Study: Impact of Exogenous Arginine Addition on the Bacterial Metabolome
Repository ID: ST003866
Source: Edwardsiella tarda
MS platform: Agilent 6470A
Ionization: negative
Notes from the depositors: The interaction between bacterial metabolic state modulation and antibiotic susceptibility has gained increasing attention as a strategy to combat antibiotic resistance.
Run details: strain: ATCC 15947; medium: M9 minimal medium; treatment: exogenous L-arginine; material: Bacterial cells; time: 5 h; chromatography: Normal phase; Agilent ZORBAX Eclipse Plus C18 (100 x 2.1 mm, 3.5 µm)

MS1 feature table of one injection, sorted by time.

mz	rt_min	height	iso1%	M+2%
363.899	5.49	9.2e5	-	-
145.007	5.49	9.2e5	-	-
240.974	5.49	8.9e5	-	-
414.235	5.49	8.3e5	-	-
285.883	5.49	8.0e5	-	-
196.983	5.49	7.4e5	-	-
229.013	5.49	7.1e5	-	-
502.305	5.49	6.2e5	-	-
185.081	5.49	5.8e5	-	-
627.337	5.49	5.4e5	-	-
575.797	5.49	5.1e5	-	-
173.060	5.49	4.8e5	-	-
145.923	5.49	4.4e5	-	-
344.182	5.50	3.2e6	16	-
196.994	5.50	1.8e6	-	-
684.358	5.50	1.3e6	-	-
449.204	5.50	1.3e6	-	-
697.353	5.50	1.1e6	-	-
442.266	5.50	1.0e6	-	-
1170.578	5.50	9.7e5	50	-
218.068	5.50	9.0e5	-	-
912.470	5.50	8.8e5	60	-
472.277	5.50	8.7e5	-	-
199.002	5.50	7.7e5	-	-
502.252	5.50	6.4e5	-	-
366.164	5.50	6.4e5	-	-
273.145	5.50	6.3e5	-	-
541.299	5.50	5.3e5	-	-
213.076	5.50	4.9e5	-	-
447.224	5.50	4.7e5	-	-
599.341	5.50	4.4e5	-	-
149.002	5.50	4.1e5	-	-
227.998	5.50	4.0e5	-	-
212.997	5.51	2.6e6	-	-
369.177	5.51	2.0e6	-	-
615.336	5.51	1.6e6	34	-
401.240	5.51	1.6e6	-	-
658.343	5.51	1.1e6	-	-
212.053	5.51	1.1e6	-	-
499.288	5.51	1.1e6	-	-
631.347	5.51	9.7e5	-	-
772.385	5.51	8.2e5	-	-
243.027	5.51	8.2e5	-	-
401.204	5.51	7.8e5	-	-
392.219	5.51	7.7e5	-	-
445.230	5.51	7.0e5	-	-
383.230	5.51	6.8e5	-	-
316.166	5.51	6.1e5	-	-
133.065	5.51	6.0e5	-	-
271.047	5.51	6.0e5	-	-
718.291	5.51	6.0e5	-	-
326.172	5.51	5.9e5	-	-
977.927	5.51	5.5e5	110	-
247.003	5.51	4.7e5	-	-
442.162	5.51	4.6e5	-	-
350.172	5.51	4.3e5	-	-
411.261	5.52	2.7e6	19	-
454.267	5.52	1.8e6	-	-
443.251	5.52	1.7e6	-	-
374.221	5.52	1.6e6	-	-
506.746	5.52	1.4e6	80	-
594.278	5.52	1.1e6	-	-
1014.504	5.52	9.8e5	65	-
294.951	5.52	9.5e5	-	-
472.241	5.52	8.5e5	-	-
470.196	5.52	8.1e5	-	-
413.240	5.52	7.3e5	-	-
629.315	5.52	7.0e5	-	-
376.218	5.52	6.1e5	-	-
427.220	5.52	5.7e5	-	-
486.235	5.52	5.5e5	-	-
443.286	5.52	4.9e5	-	-
415.219	5.53	2.6e6	20	-
384.250	5.53	2.6e6	-	-
600.336	5.53	1.8e6	-	-
571.309	5.53	1.6e6	-	-
115.039	5.53	1.4e6	-	-
265.030	5.53	1.2e6	-	-
372.142	5.53	1.1e6	-	-
243.048	5.53	9.2e5	-	-
682.378	5.53	9.1e5	-	-
387.225	5.53	9.0e5	-	-
427.256	5.53	8.4e5	-	-
146.024	5.53	7.2e5	-	-
338.245	5.53	7.0e5	-	-
587.305	5.53	6.9e5	-	-
999.994	5.53	6.8e5	-	-
716.349	5.53	6.1e5	-	-
573.289	5.53	5.5e5	-	-
360.193	5.53	5.0e5	-	-
465.233	5.53	4.4e5	-	-
131.036	5.54	3.3e6	-	-
132.044	5.54	2.4e6	-	-
355.110	5.54	1.6e6	-	-
397.245	5.54	1.4e6	-	-
989.461	5.54	1.2e6	54	-
461.166	5.54	9.7e5	-	-
215.092	5.54	8.8e5	-	-
205.071	5.54	8.4e5	-	-
262.033	5.54	8.3e5	-	-
417.178	5.54	7.8e5	-	-
901.430	5.54	7.6e5	-	-
828.522	5.54	6.4e5	-	-
552.266	5.54	6.3e5	-	-
606.277	5.54	6.2e5	-	-
482.298	5.54	6.2e5	-	-
357.107	5.54	5.8e5	-	-
487.144	5.54	5.1e5	-	-
199.061	5.54	4.9e5	-	-
972.467	5.54	4.7e5	-	-
560.274	5.54	4.6e5	-	-
331.141	5.55	2.7e6	-	-
142.991	5.55	2.7e6	-	-
319.133	5.55	2.5e6	-	-
378.167	5.55	2.2e6	-	-
365.138	5.55	1.8e6	-	-
287.151	5.55	1.4e6	-	-
618.295	5.55	1.4e6	-	-
143.070	5.55	1.3e6	-	-
503.287	5.55	1.2e6	-	-
277.155	5.55	1.1e6	-	-
359.124	5.55	1.0e6	-	-
415.255	5.55	7.9e5	-	-
868.940	5.55	7.6e5	-	-
524.308	5.55	7.1e5	-	-
141.016	5.55	5.9e5	-	-
125.001	5.55	5.8e5	-	-
201.017	5.55	5.6e5	-	-
150.997	5.55	5.5e5	-	-
614.352	5.56	3.3e6	24	-
371.229	5.56	3.3e6	20	-
120.631	5.56	2.7e6	-	-
328.224	5.56	2.6e6	18	-
311.957	5.56	2.4e6	-	-
297.978	5.56	2.4e6	-	-
241.119	5.56	1.5e6	-	-
147.044	5.56	1.4e6	-	-
299.078	5.56	1.3e6	-	-
243.066	5.56	1.1e6	-	-
456.283	5.56	1.1e6	-	-
189.016	5.56	1.1e6	-	-
1117.519	5.56	9.8e5	69	-
1060.496	5.56	9.7e5	-	-
217.071	5.56	9.6e5	-	-
622.357	5.56	9.1e5	-	-
558.255	5.56	9.0e5	66	-
743.360	5.56	8.2e5	-	-
529.263	5.56	8.1e5	-	-
691.354	5.56	7.9e5	-	-
244.028	5.56	7.8e5	-	-
108.020	5.56	7.6e5	-	-
249.957	5.56	7.2e5	-	-
759.351	5.56	6.8e5	-	-
387.988	5.56	6.5e5	-	-
259.021	5.56	5.8e5	-	-
173.022	5.56	5.2e5	-	-
429.235	5.57	2.6e6	20	-
498.293	5.57	2.1e6	-	-
220.954	5.57	1.9e6	-	-
186.982	5.57	1.9e6	-	-
500.272	5.57	1.5e6	-	-
272.980	5.57	1.4e6	-	-
558.277	5.57	1.2e6	-	-
465.144	5.57	1.2e6	-	-
435.188	5.57	1.1e6	-	-
195.007	5.57	1.1e6	-	-
270.063	5.57	1.0e6	-	-
557.293	5.57	1.0e6	-	-
836.379	5.57	9.8e5	-	-
175.039	5.57	9.2e5	-	-
394.195	5.57	8.2e5	-	-
557.684	5.57	7.9e5	-	-
528.303	5.57	7.9e5	-	-
191.034	5.57	7.1e5	-	-
468.282	5.57	6.8e5	-	-
613.298	5.57	6.6e5	-	-
673.341	5.57	6.6e5	-	-
473.224	5.57	5.2e5	-	-
489.271	5.58	3.4e6	30	-
546.277	5.58	1.3e6	-	-
185.027	5.58	1.1e6	-	-
685.390	5.58	8.5e5	-	-
408.211	5.58	8.0e5	-	-
414.152	5.58	7.8e5	-	-
673.299	5.58	7.5e5	-	-
500.309	5.58	7.5e5	-	-
431.169	5.58	6.6e5	-	-
116.930	5.58	6.4e5	-	-
527.319	5.58	6.4e5	-	-
104.994	5.58	5.9e5	-	-
112.987	5.58	4.9e5	-	-
541.335	5.58	4.8e5	-	-
357.214	5.59	3.6e6	18	-
384.142	5.59	3.3e6	-	-
287.078	5.59	2.7e6	-	-
585.325	5.59	1.1e6	-	-
508.238	5.59	1.0e6	-	-
171.006	5.59	1.0e6	-	-
246.038	5.59	9.9e5	-	-
116.049	5.59	9.9e5	-	-
586.307	5.59	8.7e5	-	-
153.018	5.59	8.0e5	-	-
610.357	5.59	7.7e5	-	-
425.276	5.59	7.5e5	-	-
203.092	5.59	7.2e5	-	-
343.116	5.59	6.7e5	-	-
185.006	5.59	6.1e5	-	-
300.192	5.60	2.9e6	-	-
330.203	5.60	2.7e6	-	-
251.056	5.60	2.2e6	-	-
657.346	5.60	1.4e6	-	-
1071.536	5.60	1.3e6	-	-
180.991	5.60	1.2e6	-	-
218.049	5.60	1.1e6	-	-
215.013	5.60	1.1e6	-	-
451.146	5.60	1.1e6	-	-
544.262	5.60	1.0e6	-	-
240.124	5.60	9.5e5	-	-
445.209	5.60	8.8e5	-	-
485.273	5.60	8.3e5	-	-
486.292	5.60	8.1e5	-	-
241.108	5.60	8.1e5	-	-
468.161	5.60	7.6e5	-	-
224.056	5.60	7.6e5	-	-
502.288	5.60	7.5e5	-	-
417.141	5.60	7.1e5	-	-
1060.547	5.60	7.1e5	-	-
436.135	5.60	6.7e5	-	-
273.134	5.60	6.3e5	-	-
514.287	5.60	5.8e5	-	-
521.261	5.60	5.8e5	-	-
145.922	5.60	5.0e5	-	-
314.208	5.61	2.7e6	-	-
315.085	5.61	1.5e6	-	-
399.261	5.61	1.3e6	-	-
203.013	5.61	8.9e5	-	-
1000.498	5.61	8.0e5	-	-
535.260	5.61	7.4e5	-	-
862.395	5.61	5.4e5	-	-
217.009	5.61	5.4e5	-	-
225.007	5.62	2.4e6	-	-
1153.552	5.62	2.3e6	57	19
113.060	5.62	2.2e6	-	-
576.271	5.62	2.2e6	54	-
233.004	5.62	2.0e6	-	-
151.039	5.62	1.7e6	-	-
254.101	5.62	1.0e6	-	-
812.492	5.62	9.3e5	-	-
119.049	5.62	8.9e5	-	-
220.998	5.62	8.6e5	-	-
559.253	5.62	7.6e5	-	-
299.113	5.62	7.4e5	-	-
307.962	5.62	7.1e5	-	-
887.408	5.62	7.0e5	-	-
277.989	5.62	6.2e5	-	-
273.038	5.62	6.1e5	-	-
345.119	5.62	6.0e5	-	-
675.337	5.62	5.7e5	-	-
185.081	5.62	5.4e5	-	-
445.230	5.62	5.1e5	-	-
256.986	5.62	4.6e5	-	-
325.105	5.62	4.5e5	-	-
406.198	5.63	1.9e6	-	-
349.069	5.63	1.8e6	-	-
251.014	5.63	1.4e6	-	-
477.235	5.63	1.3e6	-	-
339.988	5.63	1.2e6	-	-
469.266	5.63	1.1e6	-	-
362.952	5.63	1.0e6	-	-
742.416	5.63	1.0e6	-	-
677.316	5.63	9.7e5	-	-
1082.517	5.63	7.0e5	-	-
496.314	5.63	6.9e5	-	-
230.103	5.63	6.7e5	-	-
302.958	5.63	5.7e5	-	-
429.270	5.63	4.8e5	-	-
411.261	5.64	1.7e6	-	-
734.338	5.64	1.4e6	-	-
355.116	5.64	1.3e6	-	-
686.374	5.64	1.2e6	-	-
344.219	5.64	8.8e5	-	-
268.082	5.64	8.6e5	-	-
162.022	5.64	7.3e5	-	-
536.182	5.64	6.4e5	-	-
283.083	5.64	5.7e5	-	-
171.102	5.64	5.3e5	-	-
380.180	5.65	2.2e6	-	-
441.271	5.65	1.7e6	-	-
171.065	5.65	1.1e6	-	-
213.076	5.65	5.6e5	-	-
405.214	5.65	5.3e5	-	-
174.055	5.66	2.8e6	-	-
339.121	5.66	2.3e6	-	-
164.034	5.66	1.9e6	-	-
234.983	5.66	1.6e6	-	-
154.013	5.66	1.6e6	-	-
159.006	5.66	1.2e6	-	-
322.977	5.66	9.6e5	-	-
207.008	5.66	9.2e5	-	-
213.017	5.66	5.7e5	-	-
325.973	5.66	5.0e5	-	-
192.992	5.66	4.8e5	-	-
155.070	5.67	2.5e6	-	-
459.246	5.67	1.9e6	-	-
154.086	5.67	1.5e6	-	-
158.081	5.67	1.5e6	-	-
374.208	5.67	1.1e6	-	-
431.193	5.67	1.1e6	-	-
484.313	5.67	8.8e5	-	-
380.148	5.67	8.7e5	-	-
199.061	5.67	8.4e5	-	-
463.220	5.67	8.2e5	-	-
484.257	5.67	7.7e5	-	-
391.198	5.67	6.6e5	-	-
491.251	5.67	6.4e5	-	-
925.465	5.67	5.5e5	-	-
508.313	5.67	5.4e5	-	-
567.351	5.68	2.9e6	27	-
217.011	5.68	2.8e6	-	-
223.019	5.68	2.8e6	-	-
264.088	5.68	2.7e6	-	-
271.021	5.68	1.9e6	-	-
118.029	5.68	1.9e6	-	-
181.050	5.68	1.6e6	-	-
240.085	5.68	1.5e6	-	-
334.177	5.68	1.5e6	-	-
239.014	5.68	1.5e6	-	-
313.031	5.68	1.3e6	-	-
804.369	5.68	1.3e6	88	-
154.062	5.68	1.2e6	-	-
719.291	5.68	1.1e6	-	-
130.086	5.68	1.1e6	-	-
662.317	5.68	9.8e5	-	-
286.069	5.68	8.3e5	-	-
164.071	5.68	6.1e5	-	-
295.040	5.68	4.3e5	-	-
188.997	5.69	2.7e6	-	-
174.997	5.69	2.4e6	-	-
382.035	5.69	1.5e6	-	-
692.305	5.69	1.5e6	-	-
445.245	5.69	1.2e6	-	-
376.224	5.69	1.1e6	-	-
413.277	5.69	1.1e6	-	-
475.255	5.69	1.0e6	-	-
187.038	5.69	9.0e5	-	-
1084.060	5.69	8.8e5	108	-
199.097	5.69	8.7e5	-	-
548.272	5.69	8.2e5	-	-
470.298	5.69	7.5e5	-	-
449.204	5.69	7.3e5	-	-
502.267	5.69	6.1e5	-	-
189.055	5.69	5.7e5	-	-
225.017	5.69	5.2e5	-	-
332.982	5.69	4.9e5	-	-
257.005	5.70	3.5e6	-	-
580.296	5.70	3.5e6	30	-
672.336	5.70	2.3e6	44	-
796.371	5.70	2.0e6	64	-
375.131	5.70	1.8e6	-	-
243.088	5.70	1.5e6	-	-
421.136	5.70	8.8e5	-	-
383.034	5.70	8.6e5	-	-
319.095	5.70	8.5e5	-	-
590.319	5.70	7.8e5	-	-
615.336	5.70	6.9e5	-	-
540.340	5.70	6.9e5	-	-
541.335	5.70	6.4e5	-	-
221.023	5.70	6.0e5	-	-
340.187	5.71	2.9e6	-	-
439.292	5.71	2.8e6	25	-
695.333	5.71	1.4e6	69	-
542.319	5.71	1.2e6	-	-
569.366	5.71	1.2e6	-	-
414.164	5.71	9.1e5	-	-
341.089	5.71	8.8e5	-	-
219.008	5.71	8.3e5	-	-
327.110	5.71	7.6e5	-	-
263.051	5.71	7.2e5	-	-
163.060	5.71	6.2e5	-	-
195.063	5.72	3.5e6	-	-
255.026	5.72	3.4e6	-	-
159.044	5.72	2.1e6	-	-
206.081	5.72	1.8e6	-	-
303.048	5.72	1.3e6	-	-
204.066	5.72	1.2e6	-	-
333.056	5.72	1.0e6	-	-
510.329	5.72	8.8e5	-	-
172.039	5.72	8.2e5	-	-
187.060	5.72	6.9e5	-	-
612.372	5.72	6.5e5	-	-
169.007	5.73	1.9e6	-	-
457.266	5.73	1.7e6	-	-
367.066	5.73	1.3e6	-	-
356.255	5.73	1.3e6	-	-
351.121	5.73	7.3e5	-	-
253.030	5.73	6.9e5	-	-
231.123	5.73	6.7e5	-	-
236.979	5.74	3.0e6	-	-
331.021	5.74	2.7e6	-	-
1076.063	5.74	2.2e6	110	-
